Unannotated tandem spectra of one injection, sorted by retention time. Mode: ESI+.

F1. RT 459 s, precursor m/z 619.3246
Top (above 50% of base peak): 180.101 202.078 301.141 315.161 329.212 393.958 477.953
High (20-50%): 269.053 284.139 299.139 347.179 425.722 457.220 464.213

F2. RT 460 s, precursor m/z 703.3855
Top (above 50% of base peak): 279.126
Mid (5-20%): 159.097 177.012 181.052 182.077 281.125 326.124 413.265 429.281 430.333 515.359 567.399 656.454 673.150

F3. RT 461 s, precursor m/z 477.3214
Top (above 50% of base peak): 141.064 477.321
High (20-50%): 417.301
Mid (5-20%): 123.053 142.067
Low (below 5%): 95.057 133.100 143.069 149.127 166.089 261.142 321.198 418.303 475.324

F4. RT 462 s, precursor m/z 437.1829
Top (above 50% of base peak): 437.182
Mid (5-20%): 109.099 145.097 147.083 149.090 157.097 270.135 299.043 301.109 346.052 356.302 382.317 393.181 423.150

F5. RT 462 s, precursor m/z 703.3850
Top (above 50% of base peak): 279.128
High (20-50%): 280.130
Mid (5-20%): 136.075 156.075 182.079 245.190 270.127 285.203 308.123 430.330 437.184 612.489 656.456 657.476

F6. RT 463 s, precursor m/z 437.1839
Top (above 50% of base peak): 437.184
Mid (5-20%): 161.131
Low (below 5%): 108.080 109.064 136.071 145.096 163.106 166.037 251.180 252.103 304.110 322.268 431.661 435.252

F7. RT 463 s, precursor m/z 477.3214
Top (above 50% of base peak): 141.063 477.322
Mid (5-20%): 142.067 417.300 418.304
Low (below 5%): 95.059 95.083 96.067 123.113 137.095 141.012 165.087 173.091 419.311

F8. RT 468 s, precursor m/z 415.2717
Top (above 50% of base peak): 119.084
High (20-50%): 120.089 147.115 357.269 413.258 415.273
Mid (5-20%): 134.100 135.078 135.112 161.129 189.119 201.159 221.147 261.178

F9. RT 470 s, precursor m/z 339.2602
Top (above 50% of base peak): 147.041 177.051
High (20-50%): 119.045 145.024 195.076 223.070 255.094
Mid (5-20%): 117.032 132.048 136.046 146.028 147.080 148.043 189.056

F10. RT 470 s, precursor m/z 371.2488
Top (above 50% of base peak): 145.026 177.050
High (20-50%): 137.058 145.097 147.113 149.058 159.115 161.058 178.053 199.141
Mid (5-20%): 179.054 189.154 285.104 291.108

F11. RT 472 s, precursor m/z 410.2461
Top (above 50% of base peak): 145.099 309.251 355.254
High (20-50%): 215.173 310.256 337.241 356.258 373.262
Mid (5-20%): 149.131 187.140 227.137 319.234 338.247 374.271

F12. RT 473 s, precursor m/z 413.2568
Top (above 50% of base peak): 413.256
Mid (5-20%): 119.084
Low (below 5%): 107.083 117.068 121.068 123.040 131.081 135.078 147.109 159.115 163.144 183.112 357.265 401.752

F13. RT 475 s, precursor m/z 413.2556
Top (above 50% of base peak): 413.255
High (20-50%): 119.083
Low (below 5%): 125.102 133.068 133.098 135.079 141.056 155.011 160.121 161.128 173.123 200.108 229.145 357.272

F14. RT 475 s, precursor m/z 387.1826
Top (above 50% of base peak): 175.011 331.120
Mid (5-20%): 101.059 145.098 176.015 185.125 199.146 227.039 231.071 275.061 309.244 325.244 332.126 387.180

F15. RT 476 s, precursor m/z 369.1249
Top (above 50% of base peak): 145.025 177.051
High (20-50%): 161.056
Mid (5-20%): 117.032 136.048 137.056 146.029 149.057 151.073 178.053 221.054 225.085 253.080 285.105

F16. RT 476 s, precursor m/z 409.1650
Top (above 50% of base peak): 309.250 409.164
High (20-50%): 145.097 149.124 199.143 310.250 355.254 356.248
Mid (5-20%): 201.158 211.136 225.154 259.159 340.217 373.267

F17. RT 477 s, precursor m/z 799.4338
Top (above 50% of base peak): 409.165 413.256
Mid (5-20%): 309.250 373.265 374.269 391.275 409.233 410.167 411.241 414.264 429.216 431.267 437.178 447.233

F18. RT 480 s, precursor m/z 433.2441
Top (above 50% of base peak): 119.083 133.060 135.077 433.246
High (20-50%): 120.086 160.091 199.148 333.233 373.229 395.289
Mid (5-20%): 119.103 161.096 185.124 269.182

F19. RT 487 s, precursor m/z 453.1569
Top (above 50% of base peak): 413.252
High (20-50%): 119.083 135.115 137.127 187.145 189.157 191.173 201.159 203.174 213.162 247.164 294.240 313.200 453.159

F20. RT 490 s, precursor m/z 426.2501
Top (above 50% of base peak): 285.235
High (20-50%): 254.244 286.242
Mid (5-20%): 98.975 170.086 177.052 203.024 256.250 270.231 273.111 283.154 285.150 331.195 388.320

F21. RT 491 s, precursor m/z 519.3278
Top (above 50% of base peak): 141.063 519.328
Mid (5-20%): 123.055 142.066 145.103 181.054 307.211 381.267 417.305 448.245 459.308 466.246 517.332 517.368

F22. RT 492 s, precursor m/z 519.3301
Top (above 50% of base peak): 141.063 519.328
Mid (5-20%): 135.115 142.066 417.298 459.303 517.326 517.366
Low (below 5%): 159.116 163.105 280.150 360.200 376.149 481.178

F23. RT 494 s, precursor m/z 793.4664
Top (above 50% of base peak): 437.184
High (20-50%): 438.185
Mid (5-20%): 376.241 379.272 380.270 439.191
Low (below 5%): 216.109 220.931 261.153 321.079 377.259 378.255 437.252 509.175

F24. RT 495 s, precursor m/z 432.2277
Top (above 50% of base peak): 107.084 119.084 135.078
High (20-50%): 105.067 120.087 129.051 331.213
Mid (5-20%): 137.056 147.063 160.111 201.160 205.097 255.204 285.210

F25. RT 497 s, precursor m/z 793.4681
Top (above 50% of base peak): 437.183
High (20-50%): 438.189
Mid (5-20%): 377.256 379.274 439.191
Low (below 5%): 177.048 178.054 360.219 417.173 425.784 438.246 440.197 583.920 599.080

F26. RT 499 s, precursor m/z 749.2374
Top (above 50% of base peak): 177.050 437.183
High (20-50%): 145.025 178.054 259.089 438.185
Mid (5-20%): 117.031 225.051 231.059 257.074 335.213 337.230 369.122 381.128

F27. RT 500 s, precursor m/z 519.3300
Top (above 50% of base peak): 141.063 519.332
High (20-50%): 417.293 517.160
Mid (5-20%): 149.968 180.101 201.156 227.842 264.266 341.219 358.264 402.127 449.241 517.372

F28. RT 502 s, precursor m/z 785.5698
Top (above 50% of base peak): 357.271
High (20-50%): 358.273
Mid (5-20%): 339.259 375.279
Low (below 5%): 135.113 147.114 175.145 195.131 215.176 243.203 340.265 359.276 369.120 437.182

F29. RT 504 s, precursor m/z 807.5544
Top (above 50% of base peak): 415.272
High (20-50%): 416.275
Mid (5-20%): 357.270 417.278 433.281
Low (below 5%): 358.273 413.254 434.284 435.286 437.185 449.251 805.505

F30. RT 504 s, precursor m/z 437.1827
Top (above 50% of base peak): 435.258 437.182
Mid (5-20%): 119.085 147.112 149.131 201.164 215.173 267.201 299.245 303.114 333.230 357.217 357.249 375.241

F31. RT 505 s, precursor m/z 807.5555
Top (above 50% of base peak): 415.272
High (20-50%): 416.276
Mid (5-20%): 357.270 413.257 417.278 433.282
Low (below 5%): 358.275 391.234 414.260 434.284 437.183 608.403 608.902 805.508

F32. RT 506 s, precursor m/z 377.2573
Top (above 50% of base peak): 135.114 147.113 161.129 357.270
High (20-50%): 107.084 119.083 121.099 133.099 149.128 159.113 201.160 215.174 358.272 377.259

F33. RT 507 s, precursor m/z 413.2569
Top (above 50% of base peak): 119.083
High (20-50%): 413.256
Mid (5-20%): 107.085 120.088 133.062 135.078 357.271
Low (below 5%): 103.053 117.067 136.077 147.113 161.127 189.161 221.146

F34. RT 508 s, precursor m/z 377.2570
Top (above 50% of base peak): 121.099 135.114 147.115 161.129 357.270
High (20-50%): 105.070 107.083 133.098 149.132 159.114 163.144 215.175 358.275 377.258

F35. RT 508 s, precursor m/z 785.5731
Top (above 50% of base peak): 357.270
High (20-50%): 358.274
Mid (5-20%): 215.175 339.259 355.255 373.263 375.280
Low (below 5%): 189.158 195.134 247.163 337.243 340.262 356.259 359.276

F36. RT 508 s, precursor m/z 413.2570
Top (above 50% of base peak): 119.084
Mid (5-20%): 103.054 107.084 135.078 357.269 413.256
Low (below 5%): 104.061 117.068 120.085 133.062 147.113 159.113 201.156 358.271

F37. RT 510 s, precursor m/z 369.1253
Top (above 50% of base peak): 145.026 177.051
High (20-50%): 253.079 285.106
Mid (5-20%): 117.032 121.099 134.031 136.050 137.057 146.027 149.057 151.071 161.057 193.064

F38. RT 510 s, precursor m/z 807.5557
Top (above 50% of base peak): 415.273
High (20-50%): 413.257 414.258 416.276
Mid (5-20%): 357.268 395.266 433.280 437.182 438.183
Low (below 5%): 155.070 377.259 396.271 436.267 453.163

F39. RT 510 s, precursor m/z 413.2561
Top (above 50% of base peak): 119.084
Mid (5-20%): 91.055 107.085 120.087 133.061 135.079 413.257
Low (below 5%): 103.052 105.069 115.051 117.068 151.069 175.144 357.268

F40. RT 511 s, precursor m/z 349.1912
Top (above 50% of base peak): 349.190
Mid (5-20%): 112.040 123.041 135.043 135.078 141.066 155.099 211.102 225.069 242.100 243.127 268.034 275.162 293.062

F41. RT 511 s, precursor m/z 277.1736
Top (above 50% of base peak): 137.056
High (20-50%): 109.063 193.043
Mid (5-20%): 105.065 109.098 133.099 138.061 147.113 149.024 152.943 161.126 207.003 225.126 226.129

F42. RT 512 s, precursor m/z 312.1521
Top (above 50% of base peak): 141.067 169.061 227.065
High (20-50%): 142.075 170.066 197.055 199.071
Mid (5-20%): 112.073 115.052 136.971 149.057 228.071 232.259 303.179

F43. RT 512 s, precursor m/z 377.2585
Top (above 50% of base peak): 135.114 161.131 357.269
High (20-50%): 105.069 119.084 121.100 147.113 149.128 163.143 201.161 215.174 243.206 358.275 377.258

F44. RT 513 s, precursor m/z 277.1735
Top (above 50% of base peak): 137.057
High (20-50%): 105.069 135.079 147.113 149.022 151.075 152.947
Mid (5-20%): 99.989 107.084 122.041 138.061 148.111 149.095 225.129

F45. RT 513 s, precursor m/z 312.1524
Top (above 50% of base peak): 141.068 169.062 227.066
High (20-50%): 131.046 197.055
Mid (5-20%): 115.053 132.075 135.047 138.094 145.063 164.107 170.062 199.069 211.094

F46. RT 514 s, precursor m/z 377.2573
Top (above 50% of base peak): 135.114 357.270 377.256
High (20-50%): 93.071 105.069 133.097 145.098 147.113 159.115 161.129 175.147 187.146 229.190 358.272

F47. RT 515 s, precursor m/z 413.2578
Top (above 50% of base peak): 119.083
High (20-50%): 135.077
Mid (5-20%): 107.083 133.063 413.254
Low (below 5%): 91.054 105.074 118.071 120.087 133.099 145.097 149.096 261.183 358.270

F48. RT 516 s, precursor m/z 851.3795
Top (above 50% of base peak): 437.183
High (20-50%): 438.187
Mid (5-20%): 435.262 439.188
Low (below 5%): 201.125 213.099 285.238 303.115 375.240 392.161 433.232 436.265 459.329 513.531

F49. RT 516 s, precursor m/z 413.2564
Top (above 50% of base peak): 119.083
High (20-50%): 135.077
Mid (5-20%): 105.067 107.084 117.069 120.087 133.063 413.261
Low (below 5%): 91.054 103.054 113.057 156.090 159.113 357.274

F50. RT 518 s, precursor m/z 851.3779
Top (above 50% of base peak): 437.183
High (20-50%): 438.188
Mid (5-20%): 435.262 439.192
Low (below 5%): 155.065 207.092 243.165 296.193 357.272 368.742 435.361 437.263 459.334 834.538

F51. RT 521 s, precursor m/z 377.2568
Top (above 50% of base peak): 107.086 357.269
High (20-50%): 105.067 119.085 131.083 145.098 147.112 149.128 175.144 201.159 215.172 247.163 375.241 377.260

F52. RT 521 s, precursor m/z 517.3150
Top (above 50% of base peak): 139.048
High (20-50%): 121.037 184.069 335.161
Mid (5-20%): 131.049 139.077 141.062 145.031 191.083 264.263 415.262 457.291 467.244 499.281

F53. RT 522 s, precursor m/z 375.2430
Top (above 50% of base peak): 135.113 147.114 149.131 161.129 357.270 375.242
High (20-50%): 121.100 133.098 159.114 173.127 175.145 247.162 261.179 358.276

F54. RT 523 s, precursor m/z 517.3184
Top (above 50% of base peak): 139.047 184.069 517.322
High (20-50%): 141.058 263.114 359.234 367.236 380.166 412.201 467.265 515.363
Mid (5-20%): 93.044 143.106 288.118

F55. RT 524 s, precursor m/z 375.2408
Top (above 50% of base peak): 105.070 121.100 133.096 135.114 145.096 147.114 149.130 157.097 173.127 201.160 261.180 355.257 357.273
High (20-50%): 159.113

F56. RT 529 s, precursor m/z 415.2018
Top (above 50% of base peak): 119.084
High (20-50%): 135.078
Mid (5-20%): 91.056 95.082 107.083 117.070 120.086 129.052 133.061 151.071 159.116 239.109 337.190 413.254

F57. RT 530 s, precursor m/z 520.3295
Top (above 50% of base peak): 184.069
High (20-50%): 104.105
Mid (5-20%): 95.082 121.106 125.001 136.105 141.061 151.112 160.933 185.077 245.106 265.240 337.263 520.334

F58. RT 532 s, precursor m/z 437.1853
Top (above 50% of base peak): 437.183
Mid (5-20%): 141.061 147.117 161.131 190.156 271.200 289.134 299.247 303.113 331.190 349.198 352.235 399.307 435.261

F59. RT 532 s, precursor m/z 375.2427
Top (above 50% of base peak): 375.245
Mid (5-20%): 107.083 133.098 145.099 147.114 149.093 177.097 185.062 185.092 227.108 280.164 285.216 357.219 357.419

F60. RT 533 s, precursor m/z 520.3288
Top (above 50% of base peak): 184.069
High (20-50%): 104.106
Mid (5-20%): 121.047 124.996 139.044 141.064 185.071 246.110 337.277 359.247 502.319 503.323 517.290 520.331

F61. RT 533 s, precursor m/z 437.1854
Top (above 50% of base peak): 437.183
High (20-50%): 349.197
Mid (5-20%): 98.984 155.006 212.108 239.098 259.135 290.123 293.004 293.120 303.114 304.121 375.295 435.269

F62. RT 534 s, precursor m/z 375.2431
Top (above 50% of base peak): 375.243
High (20-50%): 315.220
Mid (5-20%): 95.087 107.085 135.115 159.110 189.154 192.998 198.107 237.119 243.116 312.331 313.215 335.162

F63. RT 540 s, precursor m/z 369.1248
Top (above 50% of base peak): 177.051
High (20-50%): 117.031 145.026 161.054 285.101
Mid (5-20%): 134.036 136.046 137.059 141.068 149.054 151.076 179.063 225.085 253.079

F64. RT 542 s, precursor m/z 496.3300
Top (above 50% of base peak): 184.069
Mid (5-20%): 107.087 124.999 139.048 180.102 185.073 203.186 205.123 212.911 274.754 314.273 325.211 348.323 391.824

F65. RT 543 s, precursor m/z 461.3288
Top (above 50% of base peak): 141.064 461.326
Mid (5-20%): 95.058 149.093 165.087 166.136 182.044 201.016 268.155 291.285 355.130 382.310 399.153 459.339

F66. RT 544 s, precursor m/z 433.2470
Top (above 50% of base peak): 433.248
High (20-50%): 129.067 135.122 331.211 373.220
Mid (5-20%): 119.078 196.103 206.107 296.208 330.202 341.167 356.218 431.239 431.274

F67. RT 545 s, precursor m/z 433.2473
Top (above 50% of base peak): 433.249
High (20-50%): 373.227
Mid (5-20%): 134.105 135.077 141.067 149.090 158.106 165.090 239.092 268.165 269.782 331.216 415.240 415.321

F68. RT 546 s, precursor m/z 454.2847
Top (above 50% of base peak): 313.268
High (20-50%): 282.272
Mid (5-20%): 155.007 201.159 314.269
Low (below 5%): 121.101 123.117 137.130 147.120 162.093 216.052 233.142 283.275 297.290

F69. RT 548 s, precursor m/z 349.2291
Top (above 50% of base peak): 349.228
Mid (5-20%): 102.057 154.960 162.095 163.101 163.150 164.106 194.132 197.124 247.118 264.122 282.756 307.124 333.167

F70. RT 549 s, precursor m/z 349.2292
Top (above 50% of base peak): 349.229
Mid (5-20%): 100.969 114.089 121.146 123.162 149.098 149.132 151.036 193.095 270.076 301.127 311.189 331.311 335.017

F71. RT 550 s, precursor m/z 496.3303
Top (above 50% of base peak): 184.070
Mid (5-20%): 104.106 124.998 185.072 313.267 478.320 496.331
Low (below 5%): 105.109 163.013 165.089 166.060 181.023 258.103 314.270

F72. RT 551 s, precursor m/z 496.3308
Top (above 50% of base peak): 184.070
High (20-50%): 104.106
Mid (5-20%): 124.998 313.268 496.330
Low (below 5%): 105.109 163.012 166.059 185.074 186.074 258.105 314.276 478.320 479.320

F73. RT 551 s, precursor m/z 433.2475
Top (above 50% of base peak): 433.251
Mid (5-20%): 97.063 98.983 109.096 123.083 145.057 147.120 149.093 150.102 173.130 273.220 307.086 331.221 371.210

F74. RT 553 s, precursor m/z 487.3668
Top (above 50% of base peak): 487.366
High (20-50%): 98.974 147.113 191.100
Mid (5-20%): 121.102 135.116 157.099 164.919 189.089 205.123 232.132 276.193 418.914 485.315

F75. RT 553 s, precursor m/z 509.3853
Top (above 50% of base peak): 104.104 114.090 231.129 506.396
High (20-50%): 165.087 185.122 507.395
Mid (5-20%): 112.073 160.094 189.117 229.111 327.200 333.193 392.349

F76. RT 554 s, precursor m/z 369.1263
Top (above 50% of base peak): 145.026 177.050
High (20-50%): 117.034 137.058 146.028 149.059 253.080 285.103
Mid (5-20%): 119.050 119.082 161.056 204.040 267.158 293.164

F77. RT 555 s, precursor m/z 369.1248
Top (above 50% of base peak): 145.027 177.051
High (20-50%): 146.031 161.057 253.081
Mid (5-20%): 162.063 165.085 175.073 178.055 189.160 225.087 249.150 285.109 298.262

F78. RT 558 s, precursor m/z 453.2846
Top (above 50% of base peak): 155.007 453.284
High (20-50%): 98.984 131.084 313.270 366.253
Mid (5-20%): 95.086 130.048 133.100 156.006 165.100 173.016 216.055 344.679

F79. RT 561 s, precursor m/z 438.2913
Top (above 50% of base peak): 266.279
High (20-50%): 267.279 284.290
Mid (5-20%): 98.983 116.072 134.064 135.083 141.063 155.007 171.114 211.146 285.294 337.160 438.286

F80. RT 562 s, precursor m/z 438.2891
Top (above 50% of base peak): 266.279
High (20-50%): 267.282 284.288
Mid (5-20%): 144.064 147.116 151.076 155.008 156.009 225.136 285.293 299.194 364.251 420.279 438.289

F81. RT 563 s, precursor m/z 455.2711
Top (above 50% of base peak): 155.007
High (20-50%): 98.984 314.272
Mid (5-20%): 161.128 163.114 173.019 175.145 189.162 199.143 201.156 313.270 367.256 395.242 453.285

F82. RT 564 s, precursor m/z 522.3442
Top (above 50% of base peak): 184.070
High (20-50%): 104.106 339.282 522.349
Mid (5-20%): 98.982 128.104 141.066 145.099 150.057 179.031 185.073 245.145 388.667 406.359

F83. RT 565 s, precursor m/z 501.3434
Top (above 50% of base peak): 501.347
Mid (5-20%): 95.074 138.061 185.072 195.000 206.118 229.126 264.268 332.174 416.206 445.257 469.348 470.290 499.366

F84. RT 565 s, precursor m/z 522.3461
Top (above 50% of base peak): 184.070
High (20-50%): 104.106
Mid (5-20%): 124.997 128.104 185.073 245.147 339.283 522.346
Low (below 5%): 129.108 166.058 203.134 231.128 246.145 504.338

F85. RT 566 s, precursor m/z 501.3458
Top (above 50% of base peak): 501.346
Mid (5-20%): 122.165 123.118 205.084 243.061 263.195 288.239 327.212 393.159 443.241 445.262 477.156 499.320 499.364

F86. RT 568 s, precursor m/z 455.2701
Top (above 50% of base peak): 155.006
High (20-50%): 98.985
Mid (5-20%): 125.062 125.136 159.117 259.109 313.257 333.171 335.185 339.345 344.683 388.699 448.652 453.285

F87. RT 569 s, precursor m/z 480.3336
Top (above 50% of base peak): 104.106 184.069 480.335
High (20-50%): 124.998 149.094 165.088 166.062 181.018 240.099 308.290 339.282
Mid (5-20%): 109.098 177.087 205.115

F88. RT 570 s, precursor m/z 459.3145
Top (above 50% of base peak): 459.313
High (20-50%): 139.049 165.091
Mid (5-20%): 108.087 121.097 140.050 147.117 149.091 161.125 192.105 197.119 245.151 457.256 457.327

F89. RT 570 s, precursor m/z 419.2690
Top (above 50% of base peak): 419.267
Mid (5-20%): 123.114 125.020 317.239 359.252
Low (below 5%): 137.057 145.097 179.038 256.200 267.804 303.232 312.164 417.255 417.337

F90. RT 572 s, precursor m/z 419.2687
Top (above 50% of base peak): 419.268
Mid (5-20%): 131.091 137.060 149.142 177.087 206.127 317.237 359.244 417.245
Low (below 5%): 163.075 163.103 165.098 191.104 252.083

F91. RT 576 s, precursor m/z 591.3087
Top (above 50% of base peak): 299.133
High (20-50%): 180.100
Mid (5-20%): 167.124 181.102 190.165 223.175 293.208 300.137 301.146 306.173 323.158 342.307 345.184 589.397

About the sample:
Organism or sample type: Homo sapiens
MS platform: maXis
Study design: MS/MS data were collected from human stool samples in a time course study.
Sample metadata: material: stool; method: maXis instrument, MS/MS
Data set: Human Stool Study from Human Stool
